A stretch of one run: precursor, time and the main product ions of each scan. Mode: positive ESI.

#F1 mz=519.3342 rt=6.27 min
85.0986 [1.8%] 89.0603 [4.6%] 90.0659 [3.7%] 95.0852 [2.1%] 124.0840 [2.1%] 133.0831 [2.7%] 145.0891 [2.6%] 151.1069 [2.6%] 155.0976 [3.9%] 176.0926 [2.3%] 177.1115 [6.4%] 201.1410 [2.1%] 202.1091 [1.8%] 221.1478 [2.4%] 222.9648 [2.9%] 228.1062 [2.6%] 232.1358 [3.6%] 233.0852 [1.9%] 265.1590 [1.9%] 272.2630 [2.5%] 277.1430 [2.2%] 359.1554 [2.2%] 366.3076 [2.1%] 377.2180 [1.8%] 417.7401 [2.0%] 449.2498 [2.5%] 460.1736 [2.1%] 461.1439 [1.9%] 480.2473 [2.1%] 508.3631 [2.3%] 516.3217 [1.9%] 516.7892 [2.4%] 516.8255 [5.3%] 517.3226 [1.9%] 517.3698 [7.0%] 519.3304 [100.0%]

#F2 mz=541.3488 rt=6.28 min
85.1021 [1.3%] 89.0585 [7.3%] 99.1197 [1.6%] 133.0858 [6.7%] 141.1689 [1.3%] 155.0999 [3.6%] 166.0925 [1.9%] 177.1134 [6.6%] 178.1102 [1.8%] 188.1094 [1.9%] 199.1246 [4.0%] 221.1480 [1.7%] 227.1161 [1.5%] 233.0692 [1.3%] 243.1520 [2.8%] 254.1424 [6.3%] 265.1609 [1.9%] 271.1660 [1.3%] 298.1687 [1.7%] 312.2382 [1.4%] 352.1058 [1.3%] 404.6782 [1.4%] 425.7086 [1.5%] 439.2545 [3.1%] 440.2512 [1.4%] 463.7007 [1.5%] 483.0535 [1.7%] 530.3519 [3.3%] 530.8511 [2.0%] 531.7547 [1.4%] 532.8009 [2.2%] 538.3391 [7.6%] 538.8444 [5.3%] 539.2852 [1.4%] 539.3524 [4.1%] 541.3469 [100.0%]

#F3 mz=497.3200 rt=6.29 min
89.0519 [2.0%] 111.1130 [1.8%] 118.9195 [2.1%] 124.0808 [2.7%] 133.0816 [6.2%] 155.0984 [3.8%] 177.1104 [4.8%] 183.2029 [2.7%] 184.0735 [3.5%] 210.1153 [2.0%] 227.2301 [3.1%] 229.0566 [2.0%] 243.1585 [1.8%] 251.0810 [2.0%] 301.7097 [2.6%] 303.2150 [2.3%] 315.2993 [2.4%] 323.7330 [1.8%] 340.0214 [2.0%] 343.3259 [2.4%] 378.1946 [2.0%] 382.7313 [1.9%] 384.7351 [2.9%] 393.1892 [2.3%] 395.2261 [1.8%] 412.1735 [2.2%] 462.0170 [2.1%] 476.2876 [2.7%] 494.3082 [9.7%] 494.8019 [3.5%] 495.2187 [1.7%] 497.3206 [100.0%]

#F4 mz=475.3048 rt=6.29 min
80.0553 [5.6%] 85.1014 [6.3%] 89.0539 [2.0%] 99.1174 [4.2%] 128.1498 [2.3%] 131.0731 [2.2%] 155.0999 [8.7%] 177.1151 [3.7%] 188.1003 [3.6%] 208.1312 [3.9%] 211.1231 [2.0%] 229.0741 [2.1%] 243.1583 [3.8%] 254.1379 [2.6%] 262.0357 [3.5%] 276.1562 [3.8%] 283.1690 [3.3%] 319.2283 [2.1%] 319.9515 [2.2%] 328.1299 [2.1%] 328.1989 [2.1%] 337.2364 [2.1%] 340.2013 [2.8%] 347.1838 [2.1%] 373.7213 [3.1%] 384.2333 [2.5%] 392.9621 [4.0%] 426.0331 [2.1%] 451.0092 [2.1%] 452.7165 [2.8%] 465.3176 [2.2%] 472.2947 [3.9%] 472.7978 [3.1%] 473.3296 [8.1%] 473.3838 [2.7%] 475.3060 [100.0%]

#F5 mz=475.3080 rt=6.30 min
80.0558 [2.6%] 89.0581 [2.9%] 109.0958 [3.4%] 113.1253 [2.6%] 124.0786 [3.8%] 133.0870 [12.1%] 153.0545 [3.9%] 177.1145 [7.7%] 185.1264 [3.3%] 199.1266 [8.2%] 215.1303 [2.8%] 219.1359 [3.9%] 233.0741 [3.8%] 243.1496 [5.0%] 256.8693 [3.2%] 277.0834 [2.8%] 279.2180 [5.9%] 293.1420 [2.8%] 316.9194 [3.8%] 355.2200 [3.8%] 371.2231 [2.7%] 374.2107 [4.3%] 384.2044 [2.7%] 393.1846 [2.7%] 411.1703 [2.8%] 426.9917 [3.4%] 438.2034 [2.9%] 459.3536 [3.1%] 462.9303 [3.9%] 471.4526 [2.8%] 471.9621 [2.6%] 472.8006 [11.5%] 473.3158 [8.0%] 473.3638 [5.2%] 475.3044 [100.0%]

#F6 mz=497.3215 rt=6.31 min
85.1018 [6.3%] 89.0621 [6.0%] 102.0667 [1.5%] 113.1305 [1.9%] 131.0665 [4.5%] 133.0858 [12.1%] 146.0895 [1.4%] 161.1243 [1.6%] 166.0895 [3.9%] 177.1137 [3.8%] 184.0747 [2.9%] 199.1230 [1.7%] 222.1344 [1.9%] 251.0797 [1.8%] 254.1278 [1.6%] 257.1231 [1.9%] 272.6992 [1.5%] 276.1538 [1.4%] 291.0877 [1.3%] 312.2481 [1.6%] 327.2025 [1.9%] 357.1476 [1.4%] 381.2345 [1.4%] 406.2555 [1.4%] 408.9878 [1.9%] 409.7280 [1.7%] 463.3084 [1.5%] 470.4330 [1.5%] 476.2784 [2.9%] 486.3351 [1.6%] 487.3328 [1.4%] 494.3142 [4.1%] 494.8137 [6.3%] 495.3230 [2.5%] 495.7765 [1.7%] 497.3187 [100.0%]

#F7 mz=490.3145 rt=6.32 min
89.0639 [3.7%] 102.0669 [3.8%] 124.0792 [5.1%] 133.0827 [5.1%] 137.0110 [3.8%] 151.1585 [4.3%] 163.0123 [3.4%] 177.1115 [13.4%] 187.1118 [4.3%] 189.0513 [3.3%] 203.0702 [3.9%] 230.0017 [4.5%] 235.0698 [3.1%] 243.1439 [3.9%] 247.1503 [4.6%] 254.1439 [3.8%] 257.1478 [3.2%] 264.0404 [4.3%] 354.9929 [2.8%] 379.1952 [3.2%] 390.3283 [2.8%] 411.1405 [3.9%] 441.0834 [2.9%] 448.1516 [3.7%] 456.6794 [2.9%] 458.8035 [4.6%] 467.5417 [2.8%] 473.2867 [4.3%] 475.1665 [2.8%] 487.0974 [2.8%] 487.3106 [13.8%] 487.3659 [29.7%] 487.8104 [3.4%] 488.2447 [3.9%] 488.3608 [12.6%] 490.3111 [100.0%]

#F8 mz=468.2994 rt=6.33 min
85.0986 [1.5%] 89.0588 [8.5%] 113.1315 [2.2%] 131.0668 [1.5%] 133.0854 [10.6%] 155.0997 [3.4%] 177.1117 [7.5%] 188.1063 [1.7%] 189.1336 [2.0%] 200.1275 [1.9%] 210.1168 [1.5%] 221.1336 [1.5%] 232.1294 [3.1%] 239.1837 [2.0%] 251.0822 [1.8%] 254.1374 [2.4%] 262.1270 [1.7%] 272.1935 [1.7%] 276.1549 [2.5%] 310.7042 [1.5%] 345.2407 [1.4%] 375.2173 [1.9%] 379.2829 [1.6%] 393.1966 [2.2%] 406.1350 [1.6%] 435.3020 [1.8%] 443.3202 [1.7%] 457.2963 [2.0%] 457.8148 [1.6%] 465.2767 [2.1%] 465.3086 [4.5%] 465.8000 [7.1%] 466.2891 [2.1%] 466.3236 [1.5%] 466.4140 [3.8%] 468.2980 [100.0%]

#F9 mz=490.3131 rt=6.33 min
80.9488 [3.1%] 87.0422 [4.2%] 89.0592 [4.8%] 102.0638 [3.3%] 113.1164 [2.7%] 117.0886 [5.3%] 133.0882 [4.8%] 155.1057 [5.1%] 177.1093 [7.5%] 188.1061 [4.1%] 197.1099 [3.4%] 210.1156 [3.0%] 219.1203 [3.1%] 232.1308 [5.0%] 259.1183 [3.1%] 294.2066 [3.9%] 297.1629 [3.6%] 339.2379 [2.9%] 375.1958 [3.3%] 386.1684 [3.5%] 423.6817 [3.0%] 431.1249 [3.6%] 459.2811 [4.1%] 471.3345 [3.6%] 471.3917 [3.2%] 479.3224 [3.0%] 486.3610 [3.4%] 487.3009 [5.8%] 487.3572 [23.6%] 487.8049 [4.4%] 487.8431 [4.7%] 488.3011 [6.2%] 488.3171 [7.1%] 488.3622 [6.6%] 488.8123 [3.6%] 490.3163 [100.0%]

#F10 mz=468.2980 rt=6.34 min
85.0993 [6.3%] 89.0605 [12.0%] 99.1196 [3.6%] 107.0723 [3.2%] 133.0857 [6.8%] 175.0257 [2.8%] 177.1135 [9.0%] 186.1141 [2.6%] 199.1241 [3.1%] 210.1155 [4.7%] 218.0953 [3.7%] 239.0001 [2.7%] 257.2395 [3.9%] 262.9149 [2.5%] 265.1026 [4.1%] 277.0976 [3.0%] 296.2089 [4.0%] 298.1912 [3.8%] 316.2209 [2.9%] 342.2769 [3.1%] 346.6919 [2.8%] 352.2092 [3.5%] 362.2179 [2.5%] 365.1433 [3.7%] 369.3344 [2.5%] 393.1918 [4.1%] 423.2068 [2.6%] 438.3951 [2.5%] 457.3172 [7.3%] 457.8057 [2.8%] 465.2910 [6.4%] 465.3477 [2.7%] 465.3838 [2.7%] 465.7916 [12.8%] 466.4246 [3.5%] 468.2987 [100.0%]

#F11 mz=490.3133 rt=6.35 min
89.0632 [6.1%] 97.1028 [3.2%] 109.1030 [4.1%] 113.0598 [4.0%] 117.0937 [4.1%] 133.0888 [5.3%] 142.0902 [4.1%] 174.0811 [5.3%] 177.1105 [8.3%] 199.1331 [6.7%] 208.1401 [4.4%] 228.1675 [4.1%] 232.1295 [4.7%] 277.1024 [6.0%] 279.2019 [4.2%] 287.1735 [4.4%] 289.1641 [5.3%] 294.7150 [3.8%] 359.0348 [3.4%] 373.7180 [3.5%] 384.0705 [4.8%] 406.7456 [4.0%] 413.2002 [4.8%] 422.2522 [3.4%] 427.2224 [3.4%] 440.3135 [5.0%] 442.1581 [4.4%] 448.5017 [4.5%] 449.1577 [4.7%] 479.3484 [4.1%] 487.2949 [8.6%] 487.3667 [48.5%] 487.8066 [10.4%] 488.2942 [3.4%] 488.3607 [27.1%] 490.3116 [100.0%]

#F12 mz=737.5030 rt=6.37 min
734.5499 [0.5%] 737.5022 [100.0%]

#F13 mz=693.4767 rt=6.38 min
690.5374 [0.5%] 693.4760 [100.0%]

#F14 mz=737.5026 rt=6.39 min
734.5592 [0.6%] 737.5024 [100.0%]

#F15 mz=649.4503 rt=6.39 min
649.4503 [100.0%]

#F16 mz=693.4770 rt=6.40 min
691.4595 [0.5%] 693.4758 [100.0%]

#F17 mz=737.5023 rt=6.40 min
735.5359 [0.8%] 737.5013 [100.0%]

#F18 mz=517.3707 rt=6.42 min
516.3195 [1.4%] 516.8294 [0.7%] 517.3710 [100.0%]

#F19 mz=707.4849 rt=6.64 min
644.0189 [0.6%] 707.4925 [100.0%]

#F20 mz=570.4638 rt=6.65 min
83.0838 [3.9%] 89.0605 [24.1%] 90.0638 [3.7%] 113.1342 [4.6%] 127.1512 [3.7%] 133.0872 [22.9%] 134.0888 [4.2%] 141.0809 [3.7%] 161.0951 [4.8%] 177.1170 [6.8%] 221.1373 [11.5%] 265.1603 [4.2%] 271.2664 [3.6%] 306.9889 [3.9%] 315.2883 [5.1%] 316.3019 [5.9%] 327.2105 [7.1%] 344.2339 [5.3%] 353.2130 [4.0%] 371.2273 [32.5%] 372.2186 [6.3%] 372.2474 [4.6%] 393.2093 [3.6%] 431.2377 [3.4%] 472.2981 [4.6%] 489.2929 [5.0%] 492.2757 [4.6%] 502.5725 [4.2%] 509.4056 [7.9%] 553.2466 [4.5%] 553.4326 [39.5%] 553.4890 [4.0%] 554.4296 [17.3%] 555.4395 [3.6%] 568.3666 [4.8%] 570.4560 [100.0%]

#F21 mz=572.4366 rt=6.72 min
89.0591 [10.9%] 106.0260 [4.5%] 114.0632 [3.1%] 131.0758 [2.7%] 141.1651 [4.2%] 177.1031 [3.1%] 179.1320 [2.9%] 222.1441 [2.8%] 233.1535 [2.6%] 282.2853 [3.7%] 320.1385 [3.1%] 372.8395 [3.3%] 388.2856 [100.0%] 388.7878 [39.5%] 388.8690 [2.9%] 389.2875 [5.8%] 389.7799 [3.3%] 390.2771 [6.3%] 391.2981 [8.5%] 392.2890 [6.3%] 396.2911 [4.1%] 397.2696 [7.1%] 398.2848 [2.7%] 407.2533 [7.2%] 407.2852 [3.1%] 408.8135 [6.1%] 413.3756 [8.5%] 426.2612 [2.8%] 453.2729 [2.8%] 544.8757 [5.2%] 553.4290 [6.3%] 555.4326 [4.5%] 569.3167 [2.9%] 570.3546 [3.8%] 570.4677 [7.4%] 572.4359 [54.4%]

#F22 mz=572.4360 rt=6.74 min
85.0269 [5.4%] 85.1015 [5.0%] 89.0596 [9.1%] 128.0279 [8.3%] 141.1609 [6.6%] 177.0220 [5.0%] 183.2177 [5.8%] 254.1357 [5.4%] 257.2524 [5.6%] 290.1605 [5.2%] 302.1466 [5.6%] 371.2245 [7.3%] 379.2808 [6.4%] 388.2827 [100.0%] 388.7831 [50.6%] 388.8266 [7.3%] 389.2987 [10.0%] 392.2857 [6.0%] 392.7966 [6.0%] 397.2897 [12.2%] 407.4763 [5.8%] 408.8006 [5.4%] 426.2646 [9.8%] 435.2443 [6.0%] 474.2259 [7.3%] 487.7913 [7.1%] 506.1758 [5.6%] 517.3455 [5.4%] 527.1863 [8.3%] 553.4360 [20.8%] 554.4233 [6.2%] 555.4286 [12.2%] 570.3665 [20.1%] 570.4586 [42.7%] 570.8647 [12.5%] 572.4312 [56.2%]

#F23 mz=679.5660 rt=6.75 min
106.0672 [3.5%] 114.0571 [3.8%] 133.0825 [6.5%] 165.0506 [4.4%] 184.0807 [4.9%] 189.1599 [3.7%] 203.0247 [4.0%] 208.1439 [4.5%] 223.0544 [4.4%] 239.2328 [4.0%] 243.1342 [3.8%] 263.9467 [3.5%] 283.2639 [3.5%] 293.1184 [4.0%] 309.1425 [3.8%] 313.2584 [3.5%] 337.2718 [3.1%] 338.2703 [3.7%] 388.2762 [3.8%] 391.2961 [100.0%] 392.1736 [3.7%] 392.2492 [3.8%] 392.3008 [24.8%] 401.2177 [3.5%] 425.2564 [3.7%] 431.2309 [4.9%] 433.2747 [3.7%] 446.3243 [4.4%] 498.3953 [3.3%] 523.3659 [3.7%] 542.5356 [4.4%] 583.3594 [3.1%] 636.0360 [3.5%] 639.3161 [4.0%] 677.4302 [10.6%] 677.4883 [12.9%]

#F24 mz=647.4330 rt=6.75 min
126.0991 [4.9%] 135.1164 [5.1%] 149.0931 [6.7%] 256.2240 [3.6%] 270.3130 [4.0%] 271.3340 [4.7%] 280.1864 [4.4%] 347.7947 [3.8%] 384.6572 [6.2%] 391.2942 [13.5%] 392.2946 [11.6%] 407.1437 [3.8%] 437.0320 [6.2%] 455.3776 [5.6%] 456.2077 [7.1%] 471.0110 [12.2%] 471.0712 [4.9%] 480.3201 [4.9%] 505.2986 [6.7%] 514.2797 [5.1%] 556.2058 [4.2%] 567.0368 [3.8%] 577.3667 [3.8%] 578.9944 [4.2%] 579.6566 [6.4%] 597.4146 [8.0%] 607.2188 [4.0%] 608.5742 [7.1%] 610.3452 [5.3%] 624.2482 [4.7%] 627.5106 [5.8%] 632.4945 [4.0%] 644.0167 [8.4%] 644.2531 [4.9%] 645.4030 [5.8%] 647.4377 [100.0%]

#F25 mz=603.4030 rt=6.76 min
125.0825 [3.7%] 135.0798 [6.9%] 141.0482 [4.8%] 192.1065 [4.8%] 207.0457 [3.9%] 237.0477 [5.8%] 251.1101 [6.9%] 259.0831 [4.5%] 271.3177 [4.5%] 297.0728 [7.1%] 307.1838 [3.9%] 331.1704 [4.3%] 361.0362 [4.5%] 388.7786 [3.7%] 391.3001 [7.6%] 396.0602 [5.4%] 407.0048 [3.7%] 425.2700 [5.4%] 491.9556 [5.4%] 495.2597 [5.8%] 505.2782 [3.9%] 516.3194 [5.2%] 535.3494 [4.8%] 541.3774 [4.1%] 577.2831 [4.8%] 600.3979 [3.5%] 603.4031 [100.0%]

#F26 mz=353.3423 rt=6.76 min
90.0595 [32.6%] 95.0169 [33.7%] 147.0956 [25.0%] 173.9735 [37.0%] 183.1496 [22.8%] 211.1849 [44.6%] 213.0783 [21.7%] 254.2274 [20.7%] 281.1134 [27.2%] 290.8567 [17.4%] 295.2753 [42.4%] 309.3223 [100.0%] 313.3002 [26.1%] 315.0102 [18.5%] 321.3189 [34.8%] 331.2950 [96.7%] 332.2776 [23.9%] 349.3104 [19.6%] 350.1574 [18.5%] 351.2507 [20.7%]

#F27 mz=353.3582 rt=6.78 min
90.0560 [3.1%] 93.0358 [2.9%] 113.0793 [2.8%] 126.1109 [2.4%] 141.1023 [2.5%] 153.1612 [2.0%] 195.0760 [2.5%] 239.2214 [3.0%] 271.1683 [1.8%] 279.1811 [2.5%] 309.3254 [8.5%] 311.1972 [2.5%] 336.3557 [5.3%] 339.0269 [2.2%] 351.2509 [4.8%] 353.3536 [100.0%]

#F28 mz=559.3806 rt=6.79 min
121.0771 [6.4%] 123.0734 [9.0%] 147.1184 [6.4%] 237.2189 [5.8%] 243.0189 [9.9%] 253.1431 [7.6%] 277.0264 [4.7%] 305.0476 [4.7%] 371.2236 [8.7%] 379.0964 [7.3%] 391.2935 [5.8%] 402.9470 [4.7%] 425.2657 [5.5%] 523.3446 [5.8%] 538.4194 [5.8%] 541.2983 [5.8%] 542.5140 [7.0%] 549.3366 [5.8%] 557.3331 [5.2%] 557.3831 [7.3%] 559.3869 [100.0%]

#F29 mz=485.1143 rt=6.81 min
127.9859 [13.5%] 135.0040 [13.0%] 210.0301 [8.2%] 227.0392 [13.5%] 233.1868 [8.7%] 237.0759 [10.1%] 247.2090 [9.6%] 257.1031 [15.4%] 264.1996 [17.3%] 276.8174 [10.1%] 278.2499 [7.7%] 284.1797 [11.1%] 285.0045 [12.0%] 301.0623 [10.6%] 313.2733 [24.5%] 319.1385 [10.6%] 321.2574 [9.1%] 339.3065 [7.7%] 353.1721 [13.0%] 354.9522 [8.7%] 355.2878 [9.6%] 367.2103 [13.0%] 373.1003 [12.5%] 375.0755 [10.1%] 377.2088 [9.1%] 398.3495 [7.7%] 436.0237 [9.1%] 444.1117 [10.1%] 451.7589 [9.6%] 455.0145 [9.1%] 465.3759 [31.7%] 469.3457 [10.1%] 482.3133 [58.6%] 482.4054 [16.8%] 482.8031 [15.9%] 485.1151 [100.0%]

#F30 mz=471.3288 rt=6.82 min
159.0788 [2.6%] 185.0410 [3.3%] 197.1417 [2.7%] 199.1349 [2.7%] 210.1162 [5.4%] 229.1809 [3.9%] 235.0958 [4.4%] 243.1907 [2.9%] 247.1337 [2.7%] 251.0503 [2.7%] 256.2336 [2.4%] 261.0977 [3.2%] 269.0543 [2.4%] 283.0718 [2.4%] 299.0134 [3.6%] 309.1978 [2.6%] 317.1277 [3.2%] 333.9397 [3.6%] 348.0341 [4.1%] 383.9575 [5.1%] 393.0135 [2.9%] 405.4270 [3.0%] 406.4328 [3.3%] 409.1891 [3.0%] 419.2374 [5.7%] 423.2087 [3.8%] 428.7783 [4.2%] 437.2369 [3.0%] 437.3485 [4.1%] 439.1758 [2.4%] 441.3463 [2.6%] 469.2787 [2.6%] 469.3130 [2.7%] 469.3640 [6.2%] 469.4338 [2.7%] 471.3334 [100.0%]

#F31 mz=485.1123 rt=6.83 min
123.0464 [9.7%] 133.0856 [10.2%] 147.0401 [8.1%] 214.0464 [6.8%] 215.0532 [12.7%] 273.1216 [11.9%] 288.9046 [15.3%] 357.2415 [7.6%] 374.9829 [8.5%] 407.3335 [9.3%] 443.1410 [8.1%] 449.3477 [11.4%] 461.1868 [7.6%] 465.3820 [15.7%] 466.3740 [14.0%] 482.3172 [32.6%] 482.4203 [8.1%] 482.8038 [14.0%] 483.3188 [31.3%] 483.3757 [8.9%] 485.1148 [100.0%]

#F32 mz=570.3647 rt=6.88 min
89.0580 [10.1%] 168.1055 [6.0%] 171.2004 [4.5%] 177.1125 [8.6%] 195.1527 [3.4%] 240.9946 [3.4%] 269.0011 [6.7%] 290.0600 [4.5%] 305.1373 [6.0%] 311.3082 [4.3%] 339.2138 [4.9%] 379.3048 [4.9%] 446.9846 [3.6%] 481.1931 [3.9%] 499.2177 [6.7%] 512.7628 [4.1%] 557.3378 [3.9%] 559.3698 [5.6%] 567.8753 [5.6%] 568.3795 [6.9%] 570.3627 [100.0%]

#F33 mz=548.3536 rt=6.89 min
90.9775 [5.0%] 99.1196 [4.8%] 124.0792 [6.5%] 166.0840 [4.6%] 169.1565 [3.1%] 179.0688 [5.8%] 200.9339 [3.5%] 219.1412 [6.0%] 222.1560 [6.9%] 226.9550 [5.6%] 263.1612 [3.1%] 303.2068 [3.1%] 363.2982 [4.6%] 371.1458 [3.8%] 393.3466 [9.6%] 413.2310 [3.3%] 431.0076 [4.2%] 434.2953 [4.2%] 434.7543 [4.0%] 435.3310 [3.1%] 439.3538 [3.5%] 447.2792 [3.8%] 459.0127 [5.2%] 480.2470 [4.8%] 481.7081 [4.2%] 508.2288 [4.2%] 537.3715 [3.5%] 537.8683 [10.8%] 545.3490 [15.6%] 545.3905 [8.8%] 546.2836 [3.1%] 546.3929 [9.4%] 546.7028 [3.5%] 548.3494 [100.0%]

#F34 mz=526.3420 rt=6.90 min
136.0052 [4.4%] 140.9003 [3.1%] 155.0971 [4.6%] 166.0927 [5.1%] 177.1121 [4.4%] 193.1583 [4.3%] 197.0568 [4.1%] 197.2301 [2.7%] 199.1265 [4.3%] 208.9512 [4.4%] 221.1319 [4.9%] 228.1630 [3.4%] 234.9518 [3.7%] 245.1351 [4.8%] 272.0140 [5.1%] 310.3121 [6.8%] 313.2061 [3.2%] 327.0228 [3.6%] 354.3376 [4.6%] 361.2443 [5.4%] 363.4163 [5.8%] 366.2630 [3.9%] 371.3618 [4.9%] 392.0792 [2.9%] 463.2505 [3.7%] 482.9952 [3.4%] 501.3184 [3.9%] 517.8500 [5.8%] 523.5838 [4.1%] 524.4272 [3.7%] 526.3385 [100.0%]

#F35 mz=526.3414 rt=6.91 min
79.0552 [3.6%] 80.0553 [2.4%] 83.0874 [2.5%] 133.1010 [2.6%] 135.0089 [2.4%] 135.1003 [2.2%] 146.0972 [3.6%] 175.1448 [2.5%] 177.1117 [5.9%] 184.0785 [3.0%] 232.1323 [6.8%] 237.0230 [2.4%] 240.0831 [2.8%] 247.1328 [2.8%] 253.1487 [2.1%] 261.1179 [2.5%] 271.3149 [1.8%] 296.1523 [2.0%] 310.3047 [4.5%] 330.7357 [4.1%] 341.2906 [2.0%] 348.2849 [2.1%] 371.2365 [2.4%] 399.2712 [3.3%] 407.7453 [3.0%] 417.7354 [2.2%] 439.3129 [2.6%] 480.9453 [2.1%] 482.3015 [2.3%] 515.2423 [3.0%] 515.3588 [3.3%] 523.8349 [2.3%] 524.3214 [2.9%] 524.3713 [2.4%] 524.8294 [3.2%] 526.3387 [100.0%]

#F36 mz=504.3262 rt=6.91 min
87.0393 [6.5%] 109.0660 [4.5%] 124.0829 [4.7%] 133.0886 [5.5%] 136.1213 [6.3%] 171.1129 [5.1%] 175.0922 [6.9%] 177.1072 [6.9%] 221.1385 [4.7%] 233.1147 [5.9%] 250.8967 [3.3%] 312.8671 [4.5%] 323.2458 [4.5%] 342.8923 [3.7%] 348.9597 [4.9%] 357.0065 [4.3%] 362.0527 [3.7%] 370.9245 [4.1%] 387.2487 [4.1%] 415.2388 [3.5%] 419.3185 [4.3%] 423.0770 [3.9%] 461.0992 [5.5%] 464.4041 [3.3%] 501.0415 [4.1%] 501.3687 [14.5%] 501.4476 [6.5%] 502.2342 [3.9%] 502.3708 [12.6%] 502.4108 [3.7%] 504.3273 [100.0%]

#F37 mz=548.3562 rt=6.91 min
89.0601 [35.4%] 135.0966 [24.8%] 155.0961 [22.1%] 175.0970 [17.7%] 191.1422 [23.9%] 197.2242 [15.9%] 207.0517 [28.3%] 232.1160 [22.1%] 235.2496 [14.2%] 251.1257 [26.6%] 286.9758 [17.7%] 293.0127 [17.7%] 310.3164 [21.2%] 323.0854 [15.0%] 332.0654 [26.6%] 360.1629 [20.4%] 367.2490 [19.5%] 388.2642 [16.8%] 398.1058 [15.9%] 399.4863 [15.0%] 414.9745 [16.8%] 453.3392 [15.0%] 478.0966 [14.2%] 484.3892 [14.2%] 493.0998 [14.2%] 500.9625 [17.7%] 504.8189 [23.0%] 516.3117 [21.2%] 523.0105 [15.0%] 528.4377 [28.3%] 537.3757 [20.4%] 545.3281 [15.9%] 545.4084 [100.0%] 545.8781 [20.4%] 546.3931 [44.3%]

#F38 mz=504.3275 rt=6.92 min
124.9485 [1.8%] 146.1054 [3.2%] 167.0919 [2.0%] 177.1126 [6.4%] 194.9748 [1.3%] 236.9189 [1.5%] 237.0774 [1.9%] 240.1551 [1.9%] 246.9848 [2.0%] 281.0635 [1.5%] 281.9122 [1.1%] 293.2143 [1.7%] 303.0044 [1.6%] 307.1180 [1.6%] 321.2310 [2.4%] 375.1974 [2.2%] 395.0647 [1.4%] 395.7182 [2.5%] 406.7456 [2.0%] 408.0484 [1.4%] 457.2761 [2.2%] 460.2931 [1.1%] 467.3226 [1.5%] 487.4995 [1.8%] 501.3251 [6.3%] 501.3693 [3.7%] 501.8166 [2.3%] 502.3333 [3.6%] 502.3809 [3.1%] 504.3278 [100.0%]

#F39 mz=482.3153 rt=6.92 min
80.0537 [5.4%] 89.0600 [8.6%] 90.0684 [4.0%] 102.0680 [5.3%] 124.0748 [4.6%] 125.1312 [3.0%] 127.1443 [4.5%] 130.0976 [5.1%] 133.0669 [2.5%] 159.1232 [3.8%] 170.1036 [2.7%] 177.1094 [7.2%] 186.1268 [8.4%] 189.1139 [2.5%] 205.1253 [2.9%] 213.0692 [3.2%] 219.0072 [3.7%] 221.1395 [4.3%] 239.1512 [3.0%] 371.9298 [2.9%] 373.4583 [2.9%] 382.2152 [3.7%] 385.1830 [2.7%] 399.3295 [3.2%] 439.0082 [3.7%] 444.3126 [2.5%] 456.8364 [3.8%] 471.3363 [3.0%] 471.8258 [3.3%] 479.3037 [2.7%] 480.2685 [3.5%] 480.3043 [3.5%] 482.3135 [100.0%]

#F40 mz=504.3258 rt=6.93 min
89.0625 [2.7%] 133.0838 [2.8%] 135.0187 [2.2%] 135.0993 [2.9%] 147.0696 [3.6%] 166.0883 [3.9%] 188.1000 [2.2%] 197.1063 [3.2%] 203.1553 [4.8%] 207.0489 [3.4%] 247.1849 [1.9%] 257.0399 [2.6%] 270.3182 [2.0%] 277.0871 [2.0%] 294.2794 [2.5%] 295.7178 [2.5%] 330.7446 [2.3%] 331.0431 [2.3%] 341.2473 [2.5%] 343.1382 [2.3%] 352.2552 [2.1%] 367.1195 [2.1%] 376.6857 [3.5%] 394.2836 [2.5%] 395.7133 [3.8%] 449.2941 [2.6%] 449.3487 [2.2%] 465.3320 [2.6%] 479.2330 [2.2%] 485.0922 [4.7%] 493.8426 [4.1%] 501.3752 [16.1%] 501.8470 [2.0%] 502.3677 [13.8%] 502.8155 [2.8%] 504.3299 [100.0%]
